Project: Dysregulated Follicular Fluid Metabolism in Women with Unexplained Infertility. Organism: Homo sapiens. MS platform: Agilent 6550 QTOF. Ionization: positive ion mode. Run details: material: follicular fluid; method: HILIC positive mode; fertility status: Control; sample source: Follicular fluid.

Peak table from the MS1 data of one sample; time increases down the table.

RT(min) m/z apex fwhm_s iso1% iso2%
0.98 663.4496 1.7e6 9 44 10
0.98 874.7799 1.3e6 12 54 -
0.98 872.7653 1.0e6 9 55 -
0.98 372.2415 9.9e5 12 25 -
0.98 494.5631 7.3e5 9 34 5
0.98 522.5940 5.3e5 9 37 6
0.98 898.7798 3.9e5 9 56 -
0.98 466.5317 2.7e5 9 31 -
0.98 896.7642 2.6e5 9 61 -
0.98 900.7942 2.5e5 9 50 -
0.98 848.7641 2.4e5 12 51 -
0.98 846.7487 1.7e5 9 52 -
0.98 470.2557 1.4e5 9 33 -
0.98 870.7483 1.3e5 9 53 -
0.98 922.7782 1.0e5 9 58 -
0.98 368.4223 8.6e4 12 24 -
0.98 924.7929 8.3e4 9 51 -
0.98 920.7625 5.2e4 9 64 -
0.98 844.7318 5.1e4 9 55 -
0.98 369.3486 4.8e4 9 28 -
0.98 879.7340 4.4e4 12 56 -
0.98 480.5444 4.4e4 9 - -
0.98 680.4744 4.1e4 12 49 -
0.98 820.7318 4.0e4 9 51 -
0.98 877.7200 3.7e4 9 57 -
0.98 438.4994 2.9e4 9 - -
0.98 304.2976 2.6e4 12 - -
0.98 822.7460 2.5e4 12 - -
0.98 893.6929 2.0e4 9 - -
0.98 284.3286 1.6e4 12 - -
1.02 344.2102 3.1e5 11 29 -
1.02 534.2508 1.4e5 8 24 -
1.02 575.4990 1.3e5 12 - -
1.02 607.3866 9.8e4 9 41 -
1.02 577.5143 9.3e4 17 - -
1.02 430.2411 9.2e4 15 - -
1.02 601.5140 8.1e4 15 - -
1.02 517.2239 5.0e4 11 - -
1.02 530.2294 3.7e4 11 39 -
1.02 260.2350 3.3e4 8 - -
1.02 706.3222 3.2e4 8 - -
1.02 440.4061 2.4e4 8 - -
1.02 551.3241 2.2e4 15 - -
1.06 376.2592 1.1e7 11 34 4
1.06 393.2838 1.7e6 11 22 3
1.06 345.1527 4.4e5 11 15 -
1.06 398.2390 4.0e5 8 19 4
1.06 434.3100 3.0e5 11 24 -
1.06 360.2162 2.9e5 8 19 -
1.06 315.2297 1.4e5 8 - -
1.06 751.5065 1.2e5 8 68 18
1.06 362.1786 9.7e4 11 - -
1.06 292.1997 9.3e4 8 - -
1.06 235.1788 8.5e4 8 - -
1.06 869.8118 7.1e4 11 - -
1.06 599.3854 6.0e4 15 33 -
1.06 414.2126 5.6e4 8 - -
1.06 330.1941 4.4e4 8 - -
1.06 620.4313 4.3e4 11 36 -
1.06 576.4052 3.8e4 11 31 -
1.06 708.4843 3.3e4 11 38 -
1.06 410.2173 2.9e4 18 - -
1.06 532.3794 2.8e4 8 - -
1.06 614.4447 2.8e4 8 32 -
1.06 275.1728 2.4e4 8 - -
1.06 139.1213 1.8e4 8 - -
1.06 359.1673 1.7e4 11 - -
1.06 227.1986 1.7e4 11 - -
1.06 367.1338 1.7e4 18 - -
1.06 634.4459 1.7e4 8 - -
1.06 590.4198 1.5e4 8 - -
1.06 488.3522 1.4e4 13 - -
1.06 526.3901 1.4e4 8 - -
1.06 570.4490 1.3e4 15 - -
1.06 796.5335 1.3e4 11 - -
1.06 420.3283 1.2e4 11 - -
1.06 546.3935 1.2e4 8 - -
1.11 609.2777 5.6e6 11 36 7
1.11 984.5276 3.7e5 11 61 -
1.11 316.2104 3.5e5 13 - -
1.11 415.2093 2.6e5 8 25 -
1.11 191.1781 1.9e5 11 - -
1.11 135.1157 1.1e5 11 - -
1.11 119.0845 8.9e4 11 - -
1.11 341.2661 7.3e4 11 - -
1.11 151.0952 6.2e4 11 - -
1.11 105.0690 5.8e4 11 - -
1.11 279.0913 5.5e4 8 - -
1.11 288.2875 5.3e4 8 - -
1.11 209.1883 5.0e4 11 - -
1.11 331.2235 3.1e4 8 - -
1.11 121.0998 2.3e4 11 - -
1.11 579.2655 2.1e4 11 - -
1.11 394.2044 2.0e4 11 - -
1.11 217.1051 1.7e4 23 - -
1.11 286.1412 1.6e4 11 - -
1.11 625.2698 1.3e4 8 41 -
1.11 133.0846 1.2e4 8 - -
1.11 115.0530 1.2e4 13 - -
1.16 485.3550 1.9e5 8 26 4
1.16 274.2719 8.8e4 11 16 -
1.16 294.1577 6.8e4 8 - -
1.16 272.1834 2.8e4 8 - -
1.16 564.3542 2.6e4 13 - -
1.16 520.3278 2.3e4 8 - -
1.16 476.3028 2.2e4 16 - -
1.16 652.4057 2.0e4 8 - -
1.16 351.2824 1.7e4 8 - -
1.16 521.3311 1.7e4 8 - -
1.16 432.2761 1.7e4 21 - -
1.16 346.2177 1.4e4 16 - -
1.16 696.4316 1.4e4 8 - -
1.20 810.5956 1.9e6 18 48 -
1.20 806.5646 7.6e5 15 51 -
1.20 808.5794 6.5e5 18 44 -
1.20 834.5947 2.6e5 23 49 -
1.20 794.6000 2.4e5 20 47 -
1.20 766.5691 1.8e5 18 43 -
1.20 796.6134 1.8e5 23 40 15
1.20 836.6089 1.7e5 15 42 -
1.20 838.6237 8.0e4 20 43 -
1.20 792.5833 6.8e4 20 43 -
1.20 820.6128 4.0e4 20 44 -
1.20 822.6289 3.9e4 24 43 -
1.20 818.5987 2.1e4 24 53 -
1.24 758.5650 4.4e6 15 45 -
1.24 782.5646 2.9e6 15 46 -
1.24 786.5957 2.2e6 18 44 21
1.24 760.5789 1.8e6 18 36 11
1.24 784.5789 1.5e6 15 41 -
1.24 768.5843 2.6e5 18 40 24
1.24 734.5641 1.5e5 18 39 8
1.24 184.0717 1.5e5 20 - -
1.24 744.5821 6.1e4 18 35 -
1.24 756.5478 5.9e4 15 41 -
1.24 742.5684 5.8e4 18 44 -
1.24 732.5472 4.2e4 18 42 -
1.24 772.5904 4.1e4 15 - -
1.24 746.5964 3.3e4 18 38 15
1.24 730.5317 1.8e4 16 - -
1.24 774.5951 1.6e4 13 40 -
1.24 718.5683 1.3e4 13 39 -
1.24 720.5819 1.3e4 18 39 -
1.31 780.5469 1.6e5 16 42 -
1.31 227.1736 2.5e4 18 20 -
1.31 790.5680 1.6e4 27 44 -
1.35 876.7947 2.9e5 19 51 19
1.35 340.2570 1.1e5 19 - -
1.35 804.5452 7.5e4 16 47 -
1.35 850.7781 6.5e4 19 50 17
1.35 832.5763 6.1e4 24 - -
1.35 902.8083 5.1e4 19 54 -
1.35 603.5288 4.0e4 15 40 22
1.35 796.5212 2.4e4 15 - -
1.35 830.5603 2.0e4 24 - -
1.35 551.4979 1.9e4 15 34 -
1.35 828.5432 1.5e4 18 50 -
1.35 475.3195 1.4e4 11 - -
1.35 820.5182 1.2e4 75 49 -
1.35 824.5489 1.2e4 15 52 -
1.41 453.3401 9.7e4 34 25 5
1.41 219.1724 1.3e4 19 - -
1.45 293.2420 5.3e5 25 14 2
1.45 160.1316 7.7e4 27 9 -
1.45 809.6430 6.0e4 31 - -
1.49 813.6785 4.0e5 46 46 -
1.49 811.6611 3.3e5 42 54 -
1.49 785.6463 2.2e5 42 - -
1.49 189.1007 2.0e5 15 11 -
1.49 705.5798 1.4e5 46 24 5
1.49 729.5848 1.1e5 40 44 -
1.49 246.2043 5.3e4 21 14 -
1.49 757.6153 5.2e4 36 - -
1.49 799.6613 4.8e4 42 50 -
1.49 896.4047 3.2e4 15 43 13
1.49 566.4224 2.5e4 15 34 -
1.49 789.6673 2.5e4 43 - -
1.49 835.6551 1.9e4 40 - -
1.49 773.6424 1.8e4 45 - -
1.49 727.5642 1.4e4 40 40 -
1.55 731.6007 2.0e5 43 38 17
1.55 522.2501 2.0e4 15 25 -
1.55 426.3539 1.4e4 37 28 -
1.60 369.3483 2.9e4 33 27 -
1.60 729.2877 2.6e4 16 34 -
1.60 102.0901 1.6e4 24 - -
1.60 540.4227 1.2e4 18 35 -
1.66 202.1790 8.6e5 21 11 1
1.66 724.3340 2.1e5 16 31 8
1.66 725.5502 4.7e4 43 40 -
1.66 765.3583 1.4e4 15 36 -
1.70 703.5706 1.1e6 43 41 -
1.70 787.6607 2.2e5 43 44 -
1.70 701.5543 1.7e5 43 40 -
1.70 689.5529 2.6e4 43 40 12
1.75 675.5379 5.7e4 45 35 11
1.75 741.5233 1.4e4 40 - -
1.75 717.5834 1.4e4 43 - -
1.75 424.3393 1.2e4 36 27 -
1.80 552.2618 5.0e5 35 24 5
1.80 517.2240 1.1e5 35 22 -
1.80 557.2161 9.6e4 31 22 4
1.80 593.2865 3.6e4 25 33 -
1.80 573.1893 2.2e4 27 27 -
1.80 400.3384 1.3e4 40 30 -
1.91 104.1061 5.5e5 22 5 -
1.91 235.0586 2.4e4 49 13 -
1.96 370.2918 2.3e4 28 22 -
1.96 368.2762 1.4e4 27 27 -
2.02 158.1525 2.4e4 32 - -
2.06 876.6752 1.5e4 25 56 -
2.13 834.5947 2.1e5 22 50 -
2.13 836.6091 1.3e5 25 42 -
2.13 832.5763 5.9e4 22 44 -
2.13 792.5833 5.2e4 22 43 -
2.13 822.6286 3.6e4 22 - -
2.13 820.6126 3.3e4 25 43 -
2.13 824.6431 2.3e4 29 46 21
2.13 830.5602 2.2e4 25 45 -
2.13 818.5994 2.0e4 25 45 -
2.13 878.6907 2.0e4 25 53 -
2.13 850.6592 1.8e4 28 49 -
2.13 848.6438 1.6e4 25 54 -
2.17 810.5956 1.4e6 29 48 -
2.17 806.5646 5.2e5 29 53 -
2.17 808.5792 4.9e5 29 42 -
2.17 794.6000 2.0e5 25 45 -
2.17 768.5842 1.9e5 25 41 24
2.17 796.6136 1.4e5 29 39 14
2.17 766.5689 1.4e5 22 42 -
2.17 838.6238 6.7e4 25 42 16
2.17 389.1776 1.5e4 38 - -
2.21 782.5647 2.0e6 28 46 -
2.28 784.5792 1.1e6 31 42 -
2.28 184.0716 8.0e4 28 6 -
2.28 742.5679 4.2e4 31 - -
2.28 815.6259 1.7e4 34 59 23
2.33 758.5649 3.2e6 27 44 -
2.33 786.5957 1.7e6 31 44 21
2.33 744.5809 4.5e4 34 39 -
2.33 756.5475 4.3e4 27 39 -
2.33 772.5903 3.0e4 27 46 -
2.33 774.5992 1.2e4 30 40 -
2.37 760.5791 1.3e6 30 36 12
2.37 732.5476 3.2e4 27 39 -
2.37 746.5962 2.8e4 32 39 16
2.37 730.5322 1.3e4 27 47 -
2.44 734.5640 1.2e5 29 35 8
2.53 345.1522 2.1e5 15 16 3
2.53 173.0793 7.7e4 15 9 -
2.53 380.1884 6.8e4 20 16 4
2.53 385.1438 5.5e4 20 18 -
2.53 217.1051 3.5e4 15 10 -
2.53 363.1623 1.9e4 15 - -
2.53 416.2221 1.5e4 22 20 -
2.53 401.1174 1.3e4 20 - -
2.58 476.2201 2.4e4 16 25 -
2.70 525.3713 2.9e5 82 - -
2.70 150.1111 1.2e4 38 - -
2.74 114.0654 5.7e5 26 5 -
2.74 121.0384 3.5e4 22 - -
2.74 776.5061 1.8e4 26 52 17
2.79 528.2659 2.1e4 26 31 -
2.86 991.6642 4.3e4 41 51 15
2.86 562.3226 1.2e4 69 31 -
2.90 534.2914 4.7e4 57 - -
2.96 577.4779 5.9e4 12 - -
2.96 619.4852 3.6e4 10 - -
2.96 575.4621 3.5e4 12 - -
2.96 559.4668 2.7e4 12 - -
2.96 279.2294 2.4e4 10 - -
2.96 423.1668 2.1e4 12 - -
2.96 617.4687 1.9e4 10 - -
2.96 281.2447 1.6e4 10 - -
3.03 585.3697 1.5e4 31 40 -
3.03 483.3604 1.2e4 76 - -
3.07 542.3174 3.5e4 77 27 -
3.12 496.3371 4.7e6 74 25 4
3.12 521.3397 2.1e5 77 - -
3.12 494.3203 5.8e4 71 - -
3.19 518.3185 2.2e5 70 24 -
3.23 482.3560 4.7e4 70 - -
3.23 426.3542 2.9e4 23 27 -
3.23 232.2110 1.5e4 75 - -
3.31 468.3045 4.7e4 70 - -
3.31 690.3953 3.9e4 67 36 13
3.31 424.3392 2.9e4 28 26 -
3.36 400.3387 3.2e4 27 28 -
3.36 398.3226 1.5e4 27 - -
3.48 370.2922 5.3e4 28 23 -
3.48 137.0446 2.9e4 31 - -
3.48 157.1433 1.2e4 75 - -
3.53 663.4484 6.2e4 122 - -
3.53 372.3074 1.3e4 24 24 -
3.58 368.2764 3.6e4 27 22 -
3.58 566.5648 1.5e4 117 24 -
3.65 537.5308 4.5e4 117 38 7
3.65 156.1114 1.8e4 89 - -
3.70 344.2764 3.1e4 34 20 -
3.70 275.1036 2.3e4 74 19 -
3.70 142.0962 2.0e4 89 - -
3.75 342.2607 2.8e4 33 19 -
3.75 140.1167 2.0e4 104 - -
3.75 531.4030 1.7e4 101 - -
3.75 227.1484 1.5e4 101 - -
3.75 118.0850 1.3e4 104 - -
3.81 211.1534 3.1e4 122 - -
3.81 159.0455 2.0e4 59 - -
3.81 213.1325 1.8e4 98 - -
3.81 154.0959 1.7e4 104 - -
3.87 235.0590 1.2e5 56 10 4
3.87 126.1015 5.4e4 100 - -
3.87 565.5619 3.9e4 114 - -
3.87 415.2082 3.6e4 88 - -
3.87 664.4525 3.1e4 185 - -
3.87 197.1378 2.9e4 110 - -
3.87 249.0745 2.1e4 66 15 -
3.92 338.3388 2.1e4 91 - -
3.92 204.0670 1.7e4 71 - -
3.92 328.2456 1.3e4 29 - -
3.97 609.2764 1.6e5 116 - -
3.97 316.2458 1.0e5 23 16 -
4.02 314.2306 9.9e4 22 22 -
4.02 250.9854 1.7e4 74 - -
4.07 733.6114 5.4e4 36 37 9
4.13 706.5847 6.4e4 30 19 -
4.13 807.6295 4.3e4 21 52 -
4.13 805.6137 1.2e4 21 61 -
4.17 809.6461 1.0e5 18 55 -
4.17 835.6587 3.3e4 27 47 -
4.17 833.6430 1.7e4 24 58 -
4.22 813.6790 1.3e6 21 49 -
4.22 811.6638 6.8e5 21 52 -
4.22 785.6484 5.3e5 18 52 -
4.22 801.6781 2.1e5 21 43 10
4.22 799.6630 1.7e5 18 48 -
4.22 288.2145 6.5e4 21 - -
4.22 783.6297 4.8e4 18 56 -
4.22 121.0384 4.0e4 18 - -
4.22 827.6920 2.8e4 21 48 -
4.22 849.6170 1.7e4 21 49 -
4.22 797.6403 1.3e4 21 - -
4.22 829.7051 1.3e4 27 44 -
4.22 781.6130 1.3e4 24 - -
4.27 787.6636 5.9e5 21 47 11
4.27 759.6316 2.7e5 17 45 10
4.27 757.6161 1.3e5 17 60 -
4.27 773.6463 5.6e4 21 42 12
4.27 851.6321 3.7e4 17 48 -
4.27 825.6169 2.0e4 20 52 -
4.27 727.5653 2.0e4 30 43 -
4.27 853.6448 1.6e4 20 40 -
4.27 823.6025 1.5e4 17 50 -
4.27 771.6285 1.2e4 18 - -
4.32 731.6013 5.0e5 17 44 -
4.32 729.5855 2.9e5 17 42 -
4.32 745.6137 1.7e4 20 - -
4.32 310.1981 1.3e4 24 - -
4.37 703.5703 3.2e6 18 40 10
4.37 701.5549 5.0e5 18 42 -
4.37 184.0719 2.6e5 30 5 -
4.37 741.5252 1.9e5 15 38 14
4.37 725.5499 5.0e4 33 40 -
4.37 717.5838 3.7e4 15 41 11
4.37 811.5987 3.0e4 18 - -
4.37 739.5084 2.6e4 15 67 -
4.37 286.1987 1.6e4 24 20 -
4.37 897.6272 1.4e4 24 55 21
4.37 767.5413 1.3e4 21 - -
4.42 675.5387 2.1e5 15 35 7
4.42 480.3411 1.5e5 15 24 -
4.42 689.5537 8.4e4 15 37 8
4.42 787.5989 3.5e4 15 - -
4.42 769.5550 3.3e4 18 40 14
4.42 752.5517 2.2e4 15 - -
4.42 673.5214 2.1e4 18 35 -
4.42 785.5821 2.0e4 18 - -
4.42 724.5238 1.5e4 15 - -
4.42 750.5351 1.4e4 15 - -
4.42 713.4925 1.3e4 15 - -
4.46 768.5500 3.3e4 12 - -
4.46 764.5143 1.3e4 12 49 -
4.52 188.0694 3.5e5 22 10 -
4.52 247.1425 2.1e5 22 15 -
4.52 570.3505 9.6e4 16 28 -
4.52 158.1161 7.9e4 31 8 -
4.52 118.0641 7.4e4 22 8 -
4.52 144.0795 6.2e4 22 12 -
4.52 572.3655 5.2e4 16 29 -
4.52 146.0586 4.1e4 22 9 -
4.52 260.1833 2.3e4 19 - -
4.52 170.0586 2.2e4 22 - -
4.52 117.0564 1.7e4 25 - -
4.52 744.5438 1.7e4 18 42 -
4.52 143.0720 1.6e4 22 - -
4.52 115.0530 1.5e4 22 - -
4.57 524.3680 4.7e6 16 26 5
4.57 544.3364 1.6e6 16 29 -
4.57 546.3511 5.5e5 16 26 11
4.57 562.3233 3.6e5 16 24 9
